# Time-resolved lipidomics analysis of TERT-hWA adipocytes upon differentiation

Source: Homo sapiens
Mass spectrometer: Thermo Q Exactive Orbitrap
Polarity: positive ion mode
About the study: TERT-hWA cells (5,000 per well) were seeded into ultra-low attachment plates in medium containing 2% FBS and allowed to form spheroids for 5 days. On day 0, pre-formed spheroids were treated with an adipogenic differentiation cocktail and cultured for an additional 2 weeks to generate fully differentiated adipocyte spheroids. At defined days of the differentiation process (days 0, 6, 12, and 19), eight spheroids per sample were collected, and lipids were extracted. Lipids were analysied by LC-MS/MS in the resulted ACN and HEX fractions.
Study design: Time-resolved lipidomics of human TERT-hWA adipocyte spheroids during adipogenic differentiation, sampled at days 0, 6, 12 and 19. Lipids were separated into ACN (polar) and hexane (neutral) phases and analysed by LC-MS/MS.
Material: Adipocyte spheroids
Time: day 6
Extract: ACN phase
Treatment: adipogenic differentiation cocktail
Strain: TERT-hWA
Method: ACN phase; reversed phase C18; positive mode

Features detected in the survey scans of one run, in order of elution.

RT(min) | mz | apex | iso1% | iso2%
3.40 | 285.2426 | 2.9e4 | - | -
3.40 | 496.3845 | 2.7e4 | - | -
3.40 | 394.2591 | 2.1e4 | - | -
3.44 | 432.3692 | 5.9e4 | - | -
3.44 | 566.8141 | 3.4e4 | - | -
3.44 | 273.2211 | 3.1e4 | - | -
3.44 | 266.1390 | 2.6e4 | - | -
3.48 | 486.3462 | 1.4e5 | - | -
3.48 | 509.3349 | 1.3e5 | - | -
3.48 | 466.4109 | 5.2e4 | - | -
3.48 | 356.3160 | 4.6e4 | - | -
3.48 | 451.3254 | 3.3e4 | - | -
3.48 | 462.1471 | 2.9e4 | - | -
3.48 | 375.0668 | 2.7e4 | - | -
3.48 | 314.2326 | 2.2e4 | - | -
3.53 | 472.3637 | 1.2e5 | - | -
3.53 | 330.3368 | 8.1e4 | - | -
3.53 | 448.3636 | 6.1e4 | - | -
3.53 | 418.3165 | 5.7e4 | - | -
3.53 | 444.2872 | 4.2e4 | - | -
3.53 | 658.4058 | 3.8e4 | - | -
3.53 | 254.2480 | 2.7e4 | - | -
3.53 | 336.2382 | 2.4e4 | - | -
3.53 | 284.2222 | 2.2e4 | - | -
3.58 | 377.3263 | 6.4e4 | - | -
3.58 | 288.2536 | 2.3e4 | - | -
3.58 | 309.2835 | 2.2e4 | - | -
3.58 | 436.3638 | 2.1e4 | - | -
3.62 | 395.3565 | 1.2e5 | - | -
3.62 | 659.2877 | 1.2e5 | - | -
3.62 | 452.3376 | 1.0e5 | - | -
3.62 | 422.3846 | 9.7e4 | 29 | -
3.62 | 828.8100 | 2.6e4 | - | -
3.62 | 427.8466 | 2.3e4 | - | -
3.67 | 333.3001 | 1.0e5 | - | -
3.67 | 411.1724 | 5.4e4 | - | -
3.67 | 346.2954 | 2.7e4 | - | -
3.71 | 428.3375 | 1.2e5 | - | -
3.71 | 456.2303 | 9.4e4 | 30 | -
3.71 | 539.3197 | 5.2e4 | - | -
3.71 | 329.3610 | 3.8e4 | - | -
3.71 | 634.8022 | 2.7e4 | - | -
3.71 | 253.1426 | 1.8e4 | - | -
3.76 | 427.2458 | 3.3e4 | - | -
3.76 | 374.3269 | 2.1e4 | - | -
3.80 | 578.3484 | 1.2e5 | - | -
3.80 | 622.4106 | 8.3e4 | - | -
3.80 | 285.0637 | 2.6e4 | - | -
3.80 | 251.1645 | 2.6e4 | - | -
3.89 | 716.5527 | 1.2e5 | - | -
3.89 | 614.3326 | 7.8e4 | - | -
3.89 | 269.1748 | 2.4e4 | - | -
3.94 | 524.3753 | 8.5e4 | - | -
3.94 | 438.2986 | 5.6e4 | - | -
3.94 | 292.8636 | 5.5e4 | - | -
3.98 | 384.3114 | 8.4e4 | - | -
3.98 | 474.3789 | 8.4e4 | - | -
3.98 | 756.0328 | 6.7e4 | - | -
3.98 | 424.8974 | 6.5e4 | - | -
3.98 | 430.8411 | 5.5e4 | - | -
3.98 | 334.2952 | 4.4e4 | - | -
3.98 | 344.3161 | 4.0e4 | - | -
3.98 | 273.1388 | 3.5e4 | - | -
3.98 | 287.1545 | 2.6e4 | - | -
3.98 | 326.2538 | 2.5e4 | - | -
3.98 | 332.2434 | 2.3e4 | - | -
4.02 | 432.3080 | 1.4e5 | - | -
4.02 | 409.2339 | 1.3e5 | - | -
4.02 | 270.2794 | 1.2e5 | - | -
4.02 | 508.8574 | 7.2e4 | - | -
4.02 | 355.2816 | 4.6e4 | - | -
4.02 | 408.2599 | 3.7e4 | - | -
4.02 | 261.2216 | 3.7e4 | - | -
4.02 | 310.2228 | 3.1e4 | - | -
4.02 | 272.9447 | 3.1e4 | - | -
4.02 | 644.8324 | 3.0e4 | - | -
4.02 | 280.2484 | 3.0e4 | - | -
4.02 | 332.8400 | 2.7e4 | - | -
4.02 | 257.0999 | 2.5e4 | - | -
4.07 | 447.2490 | 1.1e5 | - | -
4.07 | 733.5188 | 1.0e5 | - | -
4.07 | 425.2671 | 9.4e4 | - | -
4.07 | 478.4391 | 5.3e4 | - | -
4.07 | 299.2583 | 4.1e4 | - | -
4.07 | 482.8559 | 3.8e4 | - | -
4.07 | 388.2548 | 2.6e4 | - | -
4.07 | 292.2122 | 2.5e4 | - | -
4.07 | 294.1916 | 2.5e4 | - | -
4.07 | 500.7864 | 2.3e4 | - | -
4.12 | 676.4554 | 1.1e5 | 51 | -
4.12 | 390.2124 | 3.2e4 | - | -
4.12 | 401.4106 | 2.8e4 | - | -
4.16 | 369.3842 | 3.5e4 | - | -
4.16 | 301.2934 | 2.9e4 | - | -
4.16 | 251.0003 | 2.3e4 | - | -
4.21 | 560.8726 | 2.9e4 | - | -
4.25 | 422.3480 | 3.8e4 | - | -
4.25 | 442.8275 | 3.8e4 | - | -
4.25 | 428.3740 | 2.6e4 | - | -
4.29 | 275.2373 | 4.0e4 | - | -
4.29 | 381.3410 | 3.4e4 | - | -
4.29 | 283.2259 | 2.4e4 | - | -
4.34 | 290.8668 | 1.5e5 | - | -
4.34 | 504.3702 | 5.7e4 | - | -
4.34 | 399.3948 | 5.4e4 | - | -
4.34 | 376.3189 | 5.4e4 | - | -
4.34 | 354.3368 | 5.1e4 | - | -
4.34 | 378.3345 | 3.2e4 | - | -
4.34 | 335.2556 | 2.9e4 | - | -
4.39 | 358.3319 | 8.1e4 | - | -
4.39 | 385.3789 | 4.5e4 | - | -
4.39 | 251.1275 | 2.3e4 | - | -
4.39 | 344.3163 | 2.2e4 | - | -
4.43 | 356.3527 | 5.4e4 | - | -
4.43 | 330.3005 | 5.3e4 | - | -
4.43 | 480.4263 | 4.4e4 | - | -
4.43 | 260.1496 | 2.3e4 | - | -
4.47 | 441.3004 | 8.6e4 | - | -
4.52 | 391.3419 | 6.8e4 | - | -
4.52 | 604.7906 | 3.1e4 | - | -
4.56 | 355.2270 | 5.8e4 | - | -
4.56 | 375.0666 | 3.6e4 | - | -
4.56 | 896.7975 | 2.6e4 | - | -
4.56 | 265.1801 | 2.2e4 | - | -
4.61 | 552.7887 | 4.5e4 | - | -
4.61 | 492.8848 | 4.4e4 | - | -
4.61 | 536.8032 | 3.0e4 | - | -
4.61 | 688.7632 | 2.9e4 | - | -
4.61 | 340.2120 | 2.6e4 | - | -
4.65 | 425.3057 | 1.0e5 | - | -
4.65 | 347.3160 | 9.9e4 | - | -
4.65 | 385.2353 | 7.8e4 | - | -
4.65 | 486.3586 | 4.5e4 | - | -
4.65 | 262.2531 | 3.2e4 | - | -
4.65 | 280.0971 | 3.0e4 | - | -
4.65 | 341.1575 | 2.6e4 | - | -
4.70 | 364.2566 | 3.0e4 | - | -
4.74 | 430.4091 | 4.0e4 | - | -
4.74 | 420.2600 | 3.1e4 | - | -
4.74 | 269.1750 | 2.8e4 | - | -
4.79 | 386.3265 | 1.2e5 | - | -
4.79 | 876.6626 | 1.1e5 | - | -
4.79 | 664.5111 | 4.2e4 | - | -
4.79 | 320.2435 | 2.7e4 | - | -
4.83 | 325.2714 | 7.3e4 | - | -
4.83 | 360.2384 | 3.3e4 | - | -
4.83 | 304.1757 | 3.1e4 | - | -
4.88 | 832.6360 | 1.4e5 | - | -
4.88 | 548.3944 | 1.3e5 | 84 | -
4.88 | 407.3331 | 5.0e4 | - | -
4.88 | 484.8009 | 4.8e4 | - | -
4.88 | 418.8100 | 4.0e4 | - | -
4.88 | 379.2821 | 3.8e4 | - | -
4.88 | 385.8734 | 3.8e4 | - | -
4.88 | 330.2280 | 3.4e4 | - | -
4.88 | 480.3897 | 3.2e4 | - | -
4.88 | 251.0003 | 3.2e4 | - | -
4.92 | 450.3796 | 4.4e4 | - | -
4.92 | 488.3743 | 4.2e4 | - | -
4.92 | 311.1468 | 2.9e4 | - | -
4.92 | 400.9035 | 2.5e4 | - | -
4.97 | 791.5606 | 1.4e5 | - | -
4.97 | 709.8256 | 2.5e4 | - | -
5.01 | 392.2658 | 3.3e4 | - | -
5.05 | 429.4057 | 1.5e5 | - | -
5.05 | 356.2796 | 1.4e5 | - | -
5.05 | 422.3038 | 4.0e4 | - | -
5.05 | 554.7853 | 3.4e4 | - | -
5.05 | 934.5671 | 3.4e4 | - | -
5.05 | 272.9446 | 3.2e4 | - | -
5.05 | 323.1901 | 3.1e4 | - | -
5.05 | 334.1863 | 2.7e4 | - | -
5.10 | 700.5575 | 1.5e5 | - | -
5.10 | 927.5022 | 6.1e4 | 57 | -
5.10 | 536.1661 | 5.5e4 | - | -
5.10 | 314.3055 | 3.1e4 | - | -
5.10 | 285.1311 | 2.8e4 | - | -
5.14 | 378.2125 | 3.4e4 | - | -
5.14 | 955.4973 | 3.1e4 | - | -
5.14 | 283.1521 | 3.0e4 | - | -
5.14 | 276.1807 | 2.8e4 | - | -
5.14 | 436.3028 | 2.6e4 | - | -
5.19 | 656.5313 | 1.4e5 | - | -
5.19 | 340.3940 | 9.7e4 | - | -
5.19 | 377.2691 | 6.7e4 | - | -
5.19 | 370.1290 | 4.9e4 | - | -
5.19 | 911.5279 | 4.3e4 | - | -
5.19 | 420.2595 | 3.5e4 | - | -
5.19 | 453.8612 | 2.7e4 | - | -
5.19 | 752.7910 | 2.6e4 | - | -
5.23 | 317.8857 | 3.5e4 | - | -
5.23 | 253.2162 | 2.9e4 | - | -
5.23 | 606.7874 | 2.6e4 | - | -
5.27 | 317.3052 | 1.5e5 | - | -
5.27 | 362.3631 | 8.2e4 | - | -
5.27 | 444.3234 | 5.9e4 | - | -
5.27 | 339.2876 | 4.9e4 | - | -
5.27 | 251.1640 | 3.5e4 | - | -
5.27 | 327.3816 | 3.3e4 | - | -
5.27 | 276.2171 | 3.3e4 | - | -
